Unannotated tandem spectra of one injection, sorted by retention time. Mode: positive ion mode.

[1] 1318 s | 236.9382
strong (>30%): 111.011 132.902 149.909 165.898 195.910
medium (5-30%): 91.055 132.892 133.914 149.024 167.913

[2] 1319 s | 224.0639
strong (>30%): 192.003 208.034
medium (5-30%): 67.934 84.962 136.934 164.988 176.981 190.027 190.999 207.027

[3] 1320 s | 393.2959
strong (>30%): 393.296
medium (5-30%): 149.017 149.029 311.158
weak (<5%): 57.070 151.025

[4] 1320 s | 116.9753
strong (>30%): 55.937 70.067 72.937
medium (5-30%): 56.937 58.066 59.935 60.991 71.070 71.957 74.940

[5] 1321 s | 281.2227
strong (>30%): 152.070 208.129 265.024
medium (5-30%): 81.070 150.024 166.093 207.033 208.152

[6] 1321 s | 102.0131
strong (>30%): 58.067 60.987
medium (5-30%): 55.057 56.966 65.965
weak (<5%): 74.097

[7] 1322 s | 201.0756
strong (>30%): 55.938 56.946 97.966 100.927 141.959 142.064 183.088
medium (5-30%): 97.976 100.968 144.955

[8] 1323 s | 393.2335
strong (>30%): 149.020
medium (5-30%): 150.025 151.031 161.057 347.218

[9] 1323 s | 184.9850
strong (>30%): 57.935 58.947 68.052 84.963 98.961 143.068 144.070
medium (5-30%): 54.951 128.054 144.082

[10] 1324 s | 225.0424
strong (>30%): 192.998 209.030
medium (5-30%): 73.050 77.041 84.959 133.069 134.011 207.037 208.997

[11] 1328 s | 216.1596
strong (>30%): 126.087 198.112
medium (5-30%): 55.059 55.939 71.052 84.958 92.903 127.054 133.932 198.098

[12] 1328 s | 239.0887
strong (>30%): 156.889
medium (5-30%): 148.109
weak (<5%): 56.971

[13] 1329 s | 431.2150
strong (>30%): 188.106 256.169
medium (5-30%): 98.982 200.116 266.995 284.162 284.173 303.159 413.226 413.289

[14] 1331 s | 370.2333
strong (>30%): 143.083 211.144 239.085
medium (5-30%): 169.084 169.098 187.855 193.078 211.084 229.101 239.143

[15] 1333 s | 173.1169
strong (>30%): 90.902
medium (5-30%): 55.939 62.983 76.023 88.012 103.032 131.932

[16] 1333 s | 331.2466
strong (>30%): 98.984
medium (5-30%): 67.056 77.037 81.073 83.087 113.060 121.101

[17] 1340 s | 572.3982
strong (>30%): 572.403
medium (5-30%): 57.037 89.057 99.076 157.120 177.108 381.260 555.363 555.392
weak (<5%): 215.174

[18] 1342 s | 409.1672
strong (>30%): 214.916 217.055 287.112 313.090 331.102 349.105 363.110 409.161
medium (5-30%): 193.035 303.141

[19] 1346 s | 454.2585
strong (>30%): 454.261
medium (5-30%): 223.088 238.116 266.124 282.147 310.141 326.139 348.225 410.231
weak (<5%): 282.098

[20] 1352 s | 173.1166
strong (>30%): 90.903
medium (5-30%): 55.934 59.051 60.987 62.983 71.063 72.936 115.053 131.928

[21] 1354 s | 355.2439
strong (>30%): 73.049 250.965 266.997 355.242
medium (5-30%): 65.041 152.055 165.065 229.052 243.056 250.976

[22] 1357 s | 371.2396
strong (>30%): 250.968 266.997 355.070
medium (5-30%): 73.048 178.965 222.935 248.987 265.021 281.050 371.237

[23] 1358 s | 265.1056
strong (>30%): 98.975 110.973
medium (5-30%): 72.046 84.960 100.078 158.997 170.989 171.001 220.178
weak (<5%): 121.077

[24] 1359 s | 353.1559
strong (>30%): 335.202 353.155
medium (5-30%): 86.095 124.068 180.146 283.159

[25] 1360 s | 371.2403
strong (>30%): 73.048 250.968 266.998 355.069 371.241
medium (5-30%): 129.054 222.936 248.987 265.020 281.053

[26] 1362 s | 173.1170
strong (>30%): 90.903
medium (5-30%): 55.936 56.942 62.982 70.054 71.062 71.927 76.026 88.012 131.926

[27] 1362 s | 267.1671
strong (>30%): 105.031 149.058 151.084 156.893 221.123
medium (5-30%): 135.088 137.100 155.077 156.885 166.118

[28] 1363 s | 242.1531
strong (>30%): 55.936 56.946 72.937 97.971 141.948 141.965 172.860
medium (5-30%): 97.966 128.064 140.922

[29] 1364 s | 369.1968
strong (>30%): 237.076 351.183
medium (5-30%): 163.048 195.067 211.060 225.074 238.987 255.092 286.892 333.178

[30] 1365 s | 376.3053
strong (>30%): 240.086 277.206 295.237
medium (5-30%): 135.117 141.128 270.125 272.007 295.206 313.247 358.201

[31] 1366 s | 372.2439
strong (>30%): 251.969 267.000 267.999 282.056 356.072 372.245
medium (5-30%): 73.048 250.979 266.017 286.012

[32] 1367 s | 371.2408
strong (>30%): 250.969 266.996 355.066 371.236
medium (5-30%): 73.048 178.968 222.931 248.987 265.025 281.049

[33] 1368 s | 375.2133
strong (>30%): 159.039 243.103 357.196
medium (5-30%): 231.093 243.075
weak (<5%): 73.048

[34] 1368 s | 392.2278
strong (>30%): 149.022 150.026
medium (5-30%): 113.058 121.027 267.020
weak (<5%): 57.072 167.035

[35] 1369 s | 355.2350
strong (>30%): 266.997 355.234
medium (5-30%): 152.063 165.067 178.966 222.927 241.097 250.963 285.000 337.207

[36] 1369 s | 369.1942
strong (>30%): 225.079 237.078 333.170 351.189 369.191
medium (5-30%): 149.015 195.070 238.990 351.153
weak (<5%): 119.012

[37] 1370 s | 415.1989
strong (>30%): 225.082 237.080 351.184 369.191
medium (5-30%): 243.090 333.160 351.218
weak (<5%): 333.183

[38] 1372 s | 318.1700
strong (>30%): 128.062 143.083 172.085 200.107 216.152 226.118 244.128 254.120 300.157
medium (5-30%): 198.131

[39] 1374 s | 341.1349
strong (>30%): 91.057 152.064 165.073 182.071 228.091 229.041 247.048 251.045
medium (5-30%): 65.038 167.093

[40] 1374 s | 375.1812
strong (>30%): 231.100 243.097 259.097 270.998 357.193 375.176
medium (5-30%): 187.071 269.998 339.165 359.054

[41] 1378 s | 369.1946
strong (>30%): 225.074 237.078 333.166 351.177 369.193
medium (5-30%): 137.029 151.018 153.020 219.079 238.977

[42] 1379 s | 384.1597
strong (>30%): 184.012 184.021 227.038 240.046 241.047 266.053 284.069
medium (5-30%): 129.972 154.007 254.061

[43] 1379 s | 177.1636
strong (>30%): 55.936 65.041 72.939 149.021
medium (5-30%): 56.970 71.931 71.952 94.899 96.963 117.936

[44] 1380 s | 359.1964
strong (>30%): 256.164
medium (5-30%): 129.074 143.088 173.082 188.104 200.112 323.269 323.287 342.089 359.195

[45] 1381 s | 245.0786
strong (>30%): 56.965 70.068 87.047 115.057 132.896 154.075 163.151
medium (5-30%): 55.940 98.975 134.894

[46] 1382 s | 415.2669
strong (>30%): 351.182 369.195 415.266
medium (5-30%): 225.079 237.080 333.166 373.216
weak (<5%): 181.051 195.068 244.129

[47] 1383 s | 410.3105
strong (>30%): 157.122 351.175 369.195
medium (5-30%): 57.033 115.073 237.080 323.219 369.183
weak (<5%): 57.038

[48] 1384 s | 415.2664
strong (>30%): 351.182 369.197 415.266
medium (5-30%): 225.080 237.075 373.218
weak (<5%): 137.022 163.048 211.063 333.185

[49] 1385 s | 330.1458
strong (>30%): 330.143
medium (5-30%): 72.942 98.984 149.024 266.040
weak (<5%): 230.884

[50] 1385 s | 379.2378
strong (>30%): 188.108 204.957 248.950 308.153 308.180 379.236
medium (5-30%): 72.081 121.067 149.028 333.172

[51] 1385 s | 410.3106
strong (>30%): 57.036 157.120 251.096 351.178 393.288
medium (5-30%): 99.082 113.969 133.036 369.178 393.264

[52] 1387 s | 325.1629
strong (>30%): 149.020 165.129 202.050 280.095
medium (5-30%): 124.991 149.029 171.006 279.108
weak (<5%): 57.069

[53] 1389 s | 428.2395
strong (>30%): 238.123 264.093 265.103 392.217 410.236 428.244
medium (5-30%): 223.103 266.117 300.090 366.223

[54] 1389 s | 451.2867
strong (>30%): 406.228
medium (5-30%): 175.076 203.113 277.118 278.107 306.153 360.214 405.222
weak (<5%): 146.066 206.083

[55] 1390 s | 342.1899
strong (>30%): 165.127 237.142 297.167 325.159
medium (5-30%): 121.070 261.148 276.049 279.172 307.164 325.172

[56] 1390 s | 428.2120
strong (>30%): 428.216
medium (5-30%): 299.081 392.226 410.239
weak (<5%): 221.086 237.085 238.107 238.128 264.107 339.729

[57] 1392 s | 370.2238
strong (>30%): 146.061 188.068 211.143 219.151 282.118 334.175 352.189
medium (5-30%): 156.887 234.824 267.004

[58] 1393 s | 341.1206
strong (>30%): 152.063 165.069 229.041
medium (5-30%): 91.055 166.076 167.081 182.073 228.098 247.053 265.068

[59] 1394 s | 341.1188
strong (>30%): 151.055 152.061 165.067 167.088 228.094 229.051
medium (5-30%): 181.064 233.038 247.048 265.060

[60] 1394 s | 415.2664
strong (>30%): 369.192 415.261
medium (5-30%): 211.068 223.095 251.100 333.167 351.189

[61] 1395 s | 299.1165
strong (>30%): 192.995 240.063 267.015 283.049
medium (5-30%): 156.887 185.885 199.045 209.033 250.978 250.996

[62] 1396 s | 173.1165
strong (>30%): 90.903
medium (5-30%): 55.937 56.944 69.047 71.062 76.024 88.012 103.036 131.930 144.080

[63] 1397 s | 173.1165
strong (>30%): 90.904
medium (5-30%): 55.936 60.988 62.984 72.939 76.024 84.961 103.032 131.930 132.009

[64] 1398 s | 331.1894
strong (>30%): 98.984 223.041 295.025 313.039
medium (5-30%): 139.052 141.065 183.039 195.040 224.940 313.018

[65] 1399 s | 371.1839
strong (>30%): 73.048 250.966 266.998 355.068
medium (5-30%): 129.053 178.962 222.937 248.987 265.020 281.050

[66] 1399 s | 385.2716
strong (>30%): 86.095 160.137 180.138 196.851 253.055 267.058 274.911 367.141
medium (5-30%): 160.126 192.136

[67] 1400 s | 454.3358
strong (>30%): 57.038 99.085 157.123 215.170 413.255
medium (5-30%): 59.051 89.062 115.079 281.181 437.317

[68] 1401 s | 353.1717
strong (>30%): 208.131 335.210 335.229

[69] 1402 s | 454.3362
strong (>30%): 57.035 99.080 157.120 437.315
medium (5-30%): 59.053 89.063 215.165 263.184 321.235 413.267

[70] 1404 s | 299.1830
strong (>30%): 250.979 283.050 299.181
medium (5-30%): 57.071 73.048 136.930 193.000 207.011 209.030 267.020

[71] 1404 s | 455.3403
strong (>30%): 225.153 297.145 395.190
medium (5-30%): 57.040 157.121

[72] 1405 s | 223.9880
strong (>30%): 192.003 208.032
medium (5-30%): 96.935 119.998 134.015 137.965 165.983 190.022 191.002 207.030

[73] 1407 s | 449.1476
strong (>30%): 337.030 393.073 393.093
medium (5-30%): 83.050 156.887 226.879 337.011

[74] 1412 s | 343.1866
strong (>30%): 101.025 343.190
medium (5-30%): 71.088 84.961 139.884 168.993 212.993 213.117 230.100 243.070

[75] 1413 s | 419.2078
strong (>30%): 149.022 331.190 359.184 419.211
medium (5-30%): 71.086 85.104 214.923 241.152 285.177 315.170

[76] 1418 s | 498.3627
strong (>30%): 57.036 99.080 157.122 481.330 498.357
medium (5-30%): 115.074 215.159 267.181 307.201 481.354

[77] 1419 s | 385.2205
strong (>30%): 247.176 265.170 293.165 367.219
medium (5-30%): 86.099 163.056

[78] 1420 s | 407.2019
strong (>30%): 407.203
medium (5-30%): 163.979 260.822
weak (<5%): 202.890 214.242

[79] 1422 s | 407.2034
strong (>30%): 407.204
weak (<5%): 140.918 156.892 240.878 246.812 260.842 283.802 306.839 314.868 366.156

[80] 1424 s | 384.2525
strong (>30%): 225.157 384.253
medium (5-30%): 86.102 141.098 156.888 157.090 157.101 301.821
weak (<5%): 59.057

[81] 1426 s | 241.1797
strong (>30%): 152.062 209.059
medium (5-30%): 77.039 84.961 151.051 153.070 180.086
weak (<5%): 149.035

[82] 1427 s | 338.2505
strong (>30%): 171.137
medium (5-30%): 57.071 264.110 293.095 293.113 294.157

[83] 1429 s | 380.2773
strong (>30%): 77.040 102.124 118.995

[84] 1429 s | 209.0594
strong (>30%): 132.906 149.909 152.062 153.074
medium (5-30%): 70.066 84.043 84.960 126.045 134.903 165.071

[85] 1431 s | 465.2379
strong (>30%): 256.169
medium (5-30%): 170.091 188.104 284.167
weak (<5%): 158.088

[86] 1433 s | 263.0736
strong (>30%): 55.937 56.966 77.040 84.961 105.033 114.946 172.858 178.001 201.889 263.074

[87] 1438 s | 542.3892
strong (>30%): 157.122 542.388
medium (5-30%): 57.036 89.060 99.085 195.125 215.157 216.120 525.348 525.370

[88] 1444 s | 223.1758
strong (>30%): 191.001 207.032
medium (5-30%): 73.048 118.998 133.013 160.954 162.968 164.986 175.976 189.022

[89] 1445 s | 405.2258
strong (>30%): 405.226
medium (5-30%): 149.019 217.043 343.227
weak (<5%): 177.092 192.065 207.034 333.155

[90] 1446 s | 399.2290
strong (>30%): 256.166
medium (5-30%): 111.041 175.014 188.102 200.103 284.164
weak (<5%): 173.099 327.054

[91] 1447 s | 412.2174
strong (>30%): 235.106 253.121 325.160
medium (5-30%): 163.114 235.116 366.194 366.229

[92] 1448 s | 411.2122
strong (>30%): 252.122
medium (5-30%): 86.098 178.120 234.110 311.173 347.204 365.196 365.215 365.230 411.207

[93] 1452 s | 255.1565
strong (>30%): 84.963 121.993 132.900 195.918 255.154
medium (5-30%): 55.937 93.076 165.907 172.858 179.081

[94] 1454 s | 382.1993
strong (>30%): 382.197
medium (5-30%): 223.101 238.121 252.094 266.112 282.115 295.197 320.178 364.189
weak (<5%): 238.132

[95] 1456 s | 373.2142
strong (>30%): 73.049 252.966 267.001 268.996 357.067
medium (5-30%): 250.982 251.962 256.169 268.001 283.056

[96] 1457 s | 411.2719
strong (>30%): 214.913 329.173 370.266 411.269
medium (5-30%): 311.172

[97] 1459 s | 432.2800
strong (>30%): 88.023 134.026
medium (5-30%): 119.088 136.061 177.123 204.096 290.123 290.149 386.074 415.273

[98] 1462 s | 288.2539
strong (>30%): 140.985 172.857 200.997 226.209 244.232 246.860
medium (5-30%): 93.071 167.069 170.992 200.861

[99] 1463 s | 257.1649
strong (>30%): 70.065 77.041 124.061 140.918 142.069 156.890 167.067 197.896
medium (5-30%): 51.027 103.057

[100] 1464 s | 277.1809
strong (>30%): 235.172
medium (5-30%): 84.964 127.862 131.089 143.860 144.860 179.100 179.111

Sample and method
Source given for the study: vinegar
Acquired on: Agilent 5977B,  TripleTOF5600
Run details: material: commercial vinegar
Data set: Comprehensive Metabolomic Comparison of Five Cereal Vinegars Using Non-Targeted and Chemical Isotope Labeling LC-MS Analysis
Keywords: GC-MS, LC-MS
Repository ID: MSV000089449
